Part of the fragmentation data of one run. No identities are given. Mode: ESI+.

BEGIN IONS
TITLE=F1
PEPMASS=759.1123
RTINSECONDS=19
121.065 31
122.069 3
138.092 16
540.009 3
622.028 100
623.031 15
624.031 3
END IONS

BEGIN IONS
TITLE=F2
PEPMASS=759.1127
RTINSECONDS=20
121.065 33
122.068 3
138.092 16
622.029 100
623.032 16
624.033 2
END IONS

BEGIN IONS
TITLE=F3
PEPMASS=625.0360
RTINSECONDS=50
393.971 2
455.987 2
475.994 3
477.990 4
540.006 12
558.017 4
622.029 100
623.032 19
END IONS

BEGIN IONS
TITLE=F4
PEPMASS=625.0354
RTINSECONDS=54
393.971 3
455.989 2
475.994 3
477.990 5
540.006 12
558.018 4
622.029 100
623.031 20
END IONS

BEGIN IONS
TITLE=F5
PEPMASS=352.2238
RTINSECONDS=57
89.038 3
100.081 3
114.093 2
117.033 7
123.044 6
123.081 2
135.046 22
145.029 17
163.039 100
164.042 4
165.055 7
222.111 37
223.118 3
352.225 10
END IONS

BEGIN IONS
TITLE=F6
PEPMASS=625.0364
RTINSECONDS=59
393.971 3
455.987 2
475.994 3
477.990 5
540.006 11
558.016 4
622.029 100
623.032 20
END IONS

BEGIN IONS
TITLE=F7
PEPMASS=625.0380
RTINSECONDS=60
393.971 3
455.989 2
475.995 3
477.990 5
540.006 12
558.016 4
622.029 100
623.032 20
END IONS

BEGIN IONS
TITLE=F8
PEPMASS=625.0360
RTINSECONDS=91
393.971 3
455.989 2
475.996 2
477.990 4
540.006 13
558.017 4
622.029 100
623.032 20
END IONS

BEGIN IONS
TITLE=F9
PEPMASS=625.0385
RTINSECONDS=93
393.972 3
455.988 2
475.995 2
477.990 5
540.007 12
558.017 4
622.029 100
623.032 19
END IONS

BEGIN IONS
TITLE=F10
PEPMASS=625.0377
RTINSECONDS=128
393.971 3
413.977 2
455.988 3
475.995 3
477.990 5
540.007 12
541.009 2
558.017 4
622.029 100
623.032 19
END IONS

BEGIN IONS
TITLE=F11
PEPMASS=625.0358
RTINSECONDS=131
393.971 3
455.988 2
475.994 3
477.990 4
540.006 12
558.018 4
622.029 100
623.032 19
END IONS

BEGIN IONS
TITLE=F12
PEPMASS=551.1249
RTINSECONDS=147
117.034 3
135.044 6
145.030 3
163.039 100
164.043 10
167.003 2
195.100 2
237.009 5
249.032 4
255.022 2
273.030 5
323.044 4
337.086 2
341.048 2
359.060 2
365.060 3
374.075 2
375.038 2
377.086 16
378.087 4
387.065 3
393.052 6
405.069 9
411.060 10
412.060 3
423.081 3
429.069 12
430.068 2
END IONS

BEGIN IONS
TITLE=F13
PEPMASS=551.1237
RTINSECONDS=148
117.032 2
135.047 4
145.030 3
163.039 100
164.043 12
213.009 5
218.999 3
237.004 2
255.021 3
273.027 4
317.056 2
351.037 2
374.078 4
375.046 4
377.085 10
387.064 3
393.050 11
405.065 2
411.062 9
412.059 4
429.069 10
END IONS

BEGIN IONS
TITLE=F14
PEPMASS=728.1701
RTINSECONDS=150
163.039 36
164.043 4
215.053 3
355.103 5
374.077 2
377.085 100
378.089 13
END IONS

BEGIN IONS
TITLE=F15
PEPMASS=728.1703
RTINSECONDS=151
163.040 35
164.043 4
185.021 2
215.053 3
355.103 5
374.076 3
377.085 100
378.088 14
END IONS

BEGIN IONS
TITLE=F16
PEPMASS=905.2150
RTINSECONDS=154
163.039 100
164.043 10
374.076 73
375.082 13
377.083 2
411.058 5
429.071 5
549.093 3
551.124 61
551.627 22
552.125 8
552.636 2
567.095 2
568.102 2
573.091 3
585.112 21
586.120 8
587.116 3
591.099 3
747.148 22
748.143 6
749.156 4
END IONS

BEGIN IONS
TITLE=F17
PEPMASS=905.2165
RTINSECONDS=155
163.040 100
164.045 12
374.077 71
375.077 6
383.082 4
393.056 2
411.065 5
429.075 5
551.126 50
551.624 23
552.126 10
552.626 3
555.086 2
567.103 5
568.095 2
573.093 3
585.111 18
586.119 3
747.146 23
748.148 10
749.139 3
END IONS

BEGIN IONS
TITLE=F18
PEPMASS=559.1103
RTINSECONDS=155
135.044 4
145.028 11
163.039 100
164.043 14
248.946 3
302.995 5
330.990 4
354.990 3
363.016 3
372.994 3
377.087 10
377.989 3
378.098 3
378.987 11
379.993 5
409.022 19
427.025 3
END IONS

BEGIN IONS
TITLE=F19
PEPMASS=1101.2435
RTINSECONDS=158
163.039 33
377.083 55
378.090 12
393.053 6
399.068 71
411.055 8
474.055 3
480.077 5
567.103 10
568.114 4
570.101 33
570.603 15
571.094 7
573.097 14
574.105 4
579.109 9
591.104 9
747.146 100
747.649 9
748.145 29
749.155 8
769.125 15
770.133 8
772.112 4
785.101 3
787.146 3
END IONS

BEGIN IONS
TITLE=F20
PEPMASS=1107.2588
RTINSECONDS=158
163.040 7
377.088 30
378.089 5
399.068 100
400.069 19
401.075 3
578.080 4
579.086 3
749.142 2
769.119 6
770.136 3
775.138 4
END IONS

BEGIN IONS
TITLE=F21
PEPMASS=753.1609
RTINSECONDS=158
135.043 3
163.041 17
219.025 3
377.085 22
379.062 5
380.060 2
399.068 100
400.073 20
622.030 6
END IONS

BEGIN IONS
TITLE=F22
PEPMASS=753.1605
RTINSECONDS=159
163.040 16
225.015 3
237.036 3
351.076 3
377.086 16
379.062 2
399.067 100
400.071 21
401.073 9
622.029 3
END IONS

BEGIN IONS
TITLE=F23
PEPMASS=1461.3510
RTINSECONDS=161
377.085 75
377.748 2
378.087 11
399.067 100
400.070 20
578.079 3
747.145 3
748.169 2
749.134 4
751.133 2
753.154 15
754.169 5
755.629 3
758.138 3
769.121 11
770.131 5
774.119 3
775.144 6
777.099 2
787.152 3
END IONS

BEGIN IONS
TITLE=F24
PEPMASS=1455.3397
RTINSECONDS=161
163.036 4
377.085 65
378.094 18
379.096 4
399.065 63
400.071 8
570.596 4
585.114 5
589.065 3
659.033 3
747.142 100
748.144 26
749.165 7
751.138 6
753.164 9
763.121 4
769.129 13
770.123 7
775.144 4
1124.208 4
END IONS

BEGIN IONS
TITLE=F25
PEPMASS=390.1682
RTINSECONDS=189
72.082 9
84.045 18
100.075 6
112.043 5
123.044 68
130.049 29
149.018 6
155.118 12
163.039 32
165.053 19
169.017 5
179.016 71
180.020 6
195.009 8
203.019 8
222.114 100
223.118 18
236.127 7
252.069 11
254.085 13
278.086 14
292.100 7
293.185 15
310.215 29
323.141 9
336.191 10
352.223 6
366.188 13
END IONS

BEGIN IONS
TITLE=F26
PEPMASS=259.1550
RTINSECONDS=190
94.064 3
100.076 3
109.102 6
110.062 5
112.111 6
122.061 36
123.044 100
124.046 8
124.075 5
135.042 4
137.052 4
138.056 14
138.090 7
146.166 3
165.056 17
166.087 50
178.049 6
179.062 8
179.120 4
180.066 7
222.112 46
236.135 3
END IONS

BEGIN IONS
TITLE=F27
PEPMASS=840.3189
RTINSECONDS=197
474.257 2
496.247 4
630.244 6
631.251 3
648.258 6
776.305 5
777.313 3
794.307 3
804.306 6
805.289 3
820.295 6
821.300 2
822.308 100
823.309 54
824.310 15
825.320 3
840.317 97
END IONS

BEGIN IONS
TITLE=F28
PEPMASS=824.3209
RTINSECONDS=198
147.046 5
494.226 4
612.230 13
622.014 5
630.244 14
631.242 6
632.263 9
633.264 8
648.258 5
776.303 5
804.308 19
805.297 14
806.322 6
807.322 4
821.327 18
822.311 100
824.319 90
END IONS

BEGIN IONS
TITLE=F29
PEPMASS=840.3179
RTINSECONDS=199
630.249 8
631.240 3
648.256 5
776.314 4
795.309 2
804.291 7
805.302 4
820.287 3
822.307 100
823.311 51
824.316 18
825.310 2
838.295 3
840.321 88
END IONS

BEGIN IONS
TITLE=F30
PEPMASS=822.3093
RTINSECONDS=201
222.114 4
267.117 3
291.176 2
400.228 2
426.877 2
472.246 2
473.249 4
553.194 2
612.234 9
613.235 5
629.266 3
630.249 11
631.250 3
632.259 4
633.267 3
648.264 4
650.274 2
776.321 3
803.314 4
804.308 5
805.304 6
806.315 5
807.312 3
820.288 4
822.308 100
END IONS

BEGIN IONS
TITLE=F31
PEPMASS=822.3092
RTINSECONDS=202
203.051 2
293.188 3
360.091 4
472.242 5
497.190 3
561.190 3
612.237 11
613.238 4
629.265 4
630.234 9
631.255 4
632.261 13
633.256 5
648.253 2
775.315 2
776.300 4
804.295 12
805.301 8
806.308 12
807.297 3
820.298 3
822.308 100
END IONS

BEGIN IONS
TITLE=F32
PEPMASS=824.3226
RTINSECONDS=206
231.033 2
360.089 3
472.246 4
494.227 3
496.170 2
510.196 2
552.143 3
612.231 10
613.235 5
614.237 2
628.106 2
630.243 3
632.269 9
633.257 4
650.268 3
652.285 2
776.302 2
778.315 2
779.336 2
804.301 5
805.286 3
806.314 9
807.305 5
821.321 12
822.225 2
822.309 48
824.325 100
END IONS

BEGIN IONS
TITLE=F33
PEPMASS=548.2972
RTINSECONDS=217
123.046 3
127.121 2
155.121 5
165.055 3
179.035 19
193.056 4
193.094 2
207.065 3
222.113 100
223.117 10
236.130 3
239.140 3
266.136 4
278.143 3
293.187 12
310.173 2
310.213 21
311.212 4
335.196 8
336.190 10
337.202 3
452.215 3
499.256 3
502.254 4
516.269 62
517.277 25
518.276 7
548.294 5
END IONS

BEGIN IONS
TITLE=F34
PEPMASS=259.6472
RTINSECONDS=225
105.035 4
112.112 4
113.071 2
123.045 100
124.047 8
133.028 13
137.063 3
139.039 14
151.038 9
152.043 3
161.026 2
165.056 8
167.071 10
179.034 90
180.037 14
222.113 17
223.116 2
END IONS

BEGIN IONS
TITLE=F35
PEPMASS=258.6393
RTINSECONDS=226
72.082 2
105.034 3
112.113 4
123.045 87
124.048 7
133.029 16
135.044 4
137.060 3
146.165 2
151.039 9
165.055 5
179.034 100
180.038 8
207.064 3
222.112 11
END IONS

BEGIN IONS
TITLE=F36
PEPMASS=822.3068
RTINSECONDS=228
112.079 1
147.044 3
222.113 2
293.102 2
470.225 2
516.263 1
612.228 8
613.165 1
613.238 1
628.241 1
630.243 15
631.244 4
632.252 1
633.246 2
648.254 5
649.258 2
710.171 1
776.299 5
777.318 1
804.295 12
805.309 4
806.307 2
820.290 22
822.307 100
END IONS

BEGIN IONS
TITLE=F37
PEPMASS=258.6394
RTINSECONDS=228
72.082 2
79.055 2
81.072 2
84.083 2
92.058 3
105.032 2
109.068 2
111.043 3
117.035 2
123.045 100
133.030 22
135.044 10
137.059 2
137.095 5
138.060 3
139.041 2
145.029 5
151.042 9
151.112 2
155.117 3
163.039 14
165.056 4
167.071 8
179.035 91
179.102 2
180.039 7
222.113 13
END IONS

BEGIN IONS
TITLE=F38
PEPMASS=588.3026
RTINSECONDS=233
112.112 2
123.044 5
165.055 7
222.113 97
223.116 13
234.073 2
293.184 5
310.216 2
350.175 8
367.198 5
424.254 3
558.015 7
570.289 3
571.284 3
586.045 3
588.302 100
END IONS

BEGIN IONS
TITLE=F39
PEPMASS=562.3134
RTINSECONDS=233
123.045 8
129.140 6
155.118 11
172.148 5
179.034 36
180.036 9
181.086 7
220.098 5
222.113 86
223.117 14
236.123 8
239.143 7
264.122 9
278.136 8
291.173 6
293.185 20
310.212 59
311.215 9
319.177 5
335.195 10
336.191 18
337.197 6
470.238 5
514.249 11
515.264 6
516.269 100
517.270 21
518.270 9
END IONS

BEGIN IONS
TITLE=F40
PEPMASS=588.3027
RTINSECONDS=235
72.081 7
163.042 19
165.057 9
220.096 11
222.113 100
223.066 6
223.117 8
260.095 6
282.109 6
293.187 9
350.172 8
351.143 6
367.194 5
367.985 5
413.977 6
477.014 6
483.253 8
558.019 44
559.017 9
569.295 15
570.306 5
571.285 5
586.050 21
586.291 8
588.300 80
END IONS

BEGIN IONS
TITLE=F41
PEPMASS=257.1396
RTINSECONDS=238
72.083 30
99.070 22
150.053 25
160.041 26
178.050 45
178.087 25
192.084 37
200.070 27
212.071 35
213.090 46
214.085 23
226.088 31
228.065 100
229.068 22
240.070 25
241.073 30
242.082 95
243.089 22
244.061 24
244.097 22
252.067 30
254.082 73
255.087 23
END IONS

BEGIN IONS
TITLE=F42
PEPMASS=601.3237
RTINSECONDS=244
123.042 4
163.042 6
219.002 4
222.113 53
223.114 4
232.098 6
234.117 5
236.131 4
246.075 27
247.082 7
255.015 6
263.078 5
274.107 27
292.120 16
293.187 11
310.212 54
311.215 9
329.155 5
331.167 6
336.193 9
349.176 32
350.182 7
360.202 4
555.282 5
583.319 4
598.320 26
599.325 23
601.323 100
END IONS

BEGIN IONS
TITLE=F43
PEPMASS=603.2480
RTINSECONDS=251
84.083 1
163.039 1
201.068 1
202.051 2
206.080 1
230.084 2
242.104 7
259.108 7
287.141 4
288.148 21
289.152 8
290.153 2
305.149 11
306.155 2
323.143 1
450.205 3
451.180 5
468.219 2
514.158 2
515.161 3
521.287 2
522.266 2
539.289 18
540.289 2
585.239 4
586.236 2
600.306 2
603.249 100
END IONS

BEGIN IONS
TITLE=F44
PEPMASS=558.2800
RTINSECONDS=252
155.118 15
163.040 7
179.034 46
191.074 7
207.066 9
208.072 8
209.080 11
218.084 6
220.097 10
222.112 10
236.091 15
264.122 17
265.128 24
266.140 32
278.138 8
285.138 8
290.143 8
293.152 7
334.211 11
335.196 23
343.090 7
345.131 10
352.229 23
353.234 9
371.115 15
404.218 7
444.200 22
558.280 100
END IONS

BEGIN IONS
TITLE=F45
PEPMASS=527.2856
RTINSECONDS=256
123.046 20
163.039 16
165.056 12
179.033 8
209.048 8
220.100 9
222.113 100
223.116 17
234.119 7
237.129 6
265.111 7
267.116 8
267.162 6
275.081 9
275.135 8
277.100 8
283.115 6
289.159 7
292.110 17
293.186 15
294.109 7
294.193 9
311.220 7
331.106 6
525.258 7
527.290 81
END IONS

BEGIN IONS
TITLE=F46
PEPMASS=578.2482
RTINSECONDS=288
70.065 4
110.096 8
123.042 4
137.056 2
179.108 3
206.081 3
222.115 14
233.093 14
251.124 2
253.192 3
254.204 2
271.115 3
271.206 20
272.215 2
275.102 6
307.115 3
343.172 2
344.158 4
346.179 10
351.181 2
356.197 2
384.194 3
389.216 2
401.219 100
402.217 2
415.317 6
565.262 3
END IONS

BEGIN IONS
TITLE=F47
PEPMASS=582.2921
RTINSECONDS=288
70.067 3
110.097 8
123.040 3
137.059 3
153.101 4
209.080 2
222.113 19
230.045 3
230.083 3
233.094 16
258.076 3
265.104 2
273.093 2
275.103 7
323.146 2
344.161 6
346.175 9
384.194 8
385.195 3
401.219 100
402.222 27
403.224 5
418.249 2
475.993 2
558.017 5
565.277 2
566.261 2
582.290 17
END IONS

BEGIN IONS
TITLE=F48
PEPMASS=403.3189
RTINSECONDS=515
99.043 8
109.068 6
123.043 17
123.082 13
125.096 6
169.087 8
183.064 5
193.081 6
197.080 11
198.079 6
233.119 5
255.121 9
272.120 5
277.149 5
311.307 6
347.256 10
401.301 6
403.319 100
END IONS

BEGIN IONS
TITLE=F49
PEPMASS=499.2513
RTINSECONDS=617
99.046 19
123.042 100
123.080 23
137.059 39
137.096 14
139.074 20
165.053 17
177.088 14
179.068 32
179.104 14
181.084 43
193.083 32
195.099 17
197.078 44
209.078 26
221.114 13
223.094 15
235.132 21
237.111 54
251.125 41
253.105 20
255.121 18
267.121 14
295.149 23
309.166 17
369.189 16
497.266 16
499.248 18
END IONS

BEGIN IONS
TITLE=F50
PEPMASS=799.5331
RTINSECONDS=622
123.042 16
137.059 11
179.066 6
184.074 19
193.084 9
195.098 9
197.078 8
207.102 6
209.080 11
211.094 6
235.130 6
237.108 7
251.127 6
253.104 7
267.120 11
295.151 10
311.148 7
323.147 9
325.162 6
397.185 7
425.213 8
439.200 6
441.211 9
443.223 6
455.223 7
519.294 11
521.310 9
799.533 100
END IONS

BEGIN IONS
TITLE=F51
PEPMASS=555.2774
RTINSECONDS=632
123.042 30
123.081 9
137.058 11
177.089 10
179.069 11
179.107 7
181.083 23
193.084 8
195.099 18
197.079 13
209.079 15
223.093 10
237.110 26
250.252 11
251.125 14
262.253 100
263.257 18
267.120 9
280.267 15
281.134 7
295.117 15
295.150 19
297.131 8
309.129 7
309.167 8
311.147 11
323.151 9
555.280 11
END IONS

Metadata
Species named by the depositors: Homo sapiens
Instrument: maXis
Preparation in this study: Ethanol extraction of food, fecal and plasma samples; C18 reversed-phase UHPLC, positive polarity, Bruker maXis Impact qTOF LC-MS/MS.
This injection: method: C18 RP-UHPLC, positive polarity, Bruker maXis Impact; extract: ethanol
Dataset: CIAO C18-LC-MS/MS Positive Polarity
